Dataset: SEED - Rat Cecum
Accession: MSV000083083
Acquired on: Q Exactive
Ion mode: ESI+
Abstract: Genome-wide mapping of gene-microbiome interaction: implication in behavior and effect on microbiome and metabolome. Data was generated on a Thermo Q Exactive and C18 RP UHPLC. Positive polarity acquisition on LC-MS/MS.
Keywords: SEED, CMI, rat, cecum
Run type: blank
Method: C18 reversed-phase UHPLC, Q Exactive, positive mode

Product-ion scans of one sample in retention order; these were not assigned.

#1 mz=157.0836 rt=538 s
dominant (>60%): m/z 115.9641
major (25-60%): m/z 74.9378	133.9746
minor (5-25%): m/z 92.9484	157.0833

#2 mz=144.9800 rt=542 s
dominant (>60%): m/z 121.9661
major (25-60%): m/z 103.9556
minor (5-25%): m/z 62.9294
trace (<5%): m/z 144.9821

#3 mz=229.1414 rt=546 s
dominant (>60%): m/z 229.1413
trace (<5%): m/z 66.9658	69.9713	89.8862	156.7999	164.9271

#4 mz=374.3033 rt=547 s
dominant (>60%): m/z 374.3032
minor (5-25%): m/z 268.2649	268.2975
trace (<5%): m/z 80.1009

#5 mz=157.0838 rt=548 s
dominant (>60%): m/z 115.9641
major (25-60%): m/z 74.9378	133.9748
minor (5-25%): m/z 92.9483
trace (<5%): m/z 72.9373	102.0913	157.0839

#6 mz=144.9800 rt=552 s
dominant (>60%): m/z 121.9661
major (25-60%): m/z 103.9555
minor (5-25%): m/z 62.9294
trace (<5%): m/z 144.9821

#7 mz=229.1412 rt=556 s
dominant (>60%): m/z 229.1413
trace (<5%): m/z 60.9098	136.1019	151.8176	177.9836

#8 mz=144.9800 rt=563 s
dominant (>60%): m/z 121.9662
minor (5-25%): m/z 62.9295	103.9556
trace (<5%): m/z 144.9822

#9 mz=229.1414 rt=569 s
dominant (>60%): m/z 229.1412
minor (5-25%): m/z 79.0994	187.0990	212.0657

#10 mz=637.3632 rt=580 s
dominant (>60%): m/z 316.9453
major (25-60%): m/z 91.0573	300.9497	314.9653	330.9601	385.0441
minor (5-25%): m/z 59.0498	73.0474	105.0733	147.1207	298.9362	302.9662	316.9815	317.9460	334.9569	387.0617	399.0597	401.0392	401.0829	469.1392	471.1592
trace (<5%): m/z 301.9464

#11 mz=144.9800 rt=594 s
dominant (>60%): m/z 121.9661
minor (5-25%): m/z 62.9294	103.9555	144.9821

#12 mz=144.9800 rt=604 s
dominant (>60%): m/z 121.9661
minor (5-25%): m/z 62.9294	103.9555	144.9821

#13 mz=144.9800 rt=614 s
dominant (>60%): m/z 121.9661
minor (5-25%): m/z 62.9294	103.9555
trace (<5%): m/z 144.9820

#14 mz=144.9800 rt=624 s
dominant (>60%): m/z 121.9661
minor (5-25%): m/z 62.9294	103.9555	144.9821

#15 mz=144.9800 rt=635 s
dominant (>60%): m/z 121.9662
minor (5-25%): m/z 62.9294	103.9556	144.9823

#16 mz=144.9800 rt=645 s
dominant (>60%): m/z 121.9661
minor (5-25%): m/z 62.9295	103.9555
trace (<5%): m/z 144.9821

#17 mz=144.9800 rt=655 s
dominant (>60%): m/z 121.9662
minor (5-25%): m/z 62.9295	103.9556
trace (<5%): m/z 144.9822

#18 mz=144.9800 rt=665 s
dominant (>60%): m/z 121.9661
minor (5-25%): m/z 62.9294	103.9555	144.9821

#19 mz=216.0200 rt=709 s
dominant (>60%): m/z 193.0032
major (25-60%): m/z 164.9908	193.0220
minor (5-25%): m/z 80.9480	148.9770	150.9752	160.9771	162.9927	216.0193
